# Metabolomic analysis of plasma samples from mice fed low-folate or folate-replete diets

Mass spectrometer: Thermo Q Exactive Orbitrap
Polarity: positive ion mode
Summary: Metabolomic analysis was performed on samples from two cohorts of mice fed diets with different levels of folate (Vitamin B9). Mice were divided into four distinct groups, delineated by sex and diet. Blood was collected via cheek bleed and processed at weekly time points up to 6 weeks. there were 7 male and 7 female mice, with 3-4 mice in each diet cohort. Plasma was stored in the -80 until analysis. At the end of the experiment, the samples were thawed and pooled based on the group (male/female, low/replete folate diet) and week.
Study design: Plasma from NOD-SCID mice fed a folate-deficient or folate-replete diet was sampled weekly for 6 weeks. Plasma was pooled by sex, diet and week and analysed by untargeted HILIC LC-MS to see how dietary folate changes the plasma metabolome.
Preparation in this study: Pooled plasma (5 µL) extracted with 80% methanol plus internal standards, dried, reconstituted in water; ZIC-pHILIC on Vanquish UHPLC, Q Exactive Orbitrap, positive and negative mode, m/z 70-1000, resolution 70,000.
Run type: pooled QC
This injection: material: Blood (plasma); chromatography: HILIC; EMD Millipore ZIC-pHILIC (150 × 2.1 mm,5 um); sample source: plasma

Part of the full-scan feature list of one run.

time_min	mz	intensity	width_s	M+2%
18.90	114.055	3.9e4	19	-
18.92	212.081	1.5e5	29	-
18.92	266.915	5.8e4	75	-
18.92	292.908	5.0e4	35	-
18.92	229.199	4.2e4	34	-
18.94	212.175	1.4e5	12	-
18.94	212.115	5.4e4	38	-
18.94	222.112	4.8e4	38	-
18.94	167.107	4.8e4	44	-
18.94	252.144	4.2e4	33	-
18.96	172.097	6.3e4	118	-
18.96	153.091	5.3e4	103	-
18.96	135.107	5.3e4	12	-
18.96	141.091	5.2e4	83	-
18.96	400.856	4.8e4	60	-
18.96	181.122	4.2e4	9	-
18.96	121.958	4.0e4	11	-
18.98	212.033	1.8e5	77	-
18.98	166.086	4.1e4	11	-
19.00	441.297	4.6e4	13	-
19.00	152.071	4.4e4	9	-
19.00	673.228	4.3e4	19	-
19.02	212.010	1.0e5	22	-
19.02	158.081	6.1e4	102	-
19.04	156.102	5.3e4	110	-
19.04	308.884	5.3e4	41	-
19.04	250.177	5.2e4	69	-
19.04	223.096	4.9e4	38	-
19.04	97.076	4.1e4	58	-
19.06	239.149	3.8e4	7	-
19.08	413.266	5.4e4	69	-
19.08	130.050	4.6e4	45	-
19.08	362.898	4.5e4	50	-
19.08	235.169	3.8e4	6	-
19.10	226.180	8.8e4	114	-
19.10	244.933	6.9e4	73	-
19.10	121.028	4.5e4	18	-
19.12	181.939	7.6e4	34	-
19.12	202.934	6.3e4	77	-
19.12	164.930	5.3e4	69	-
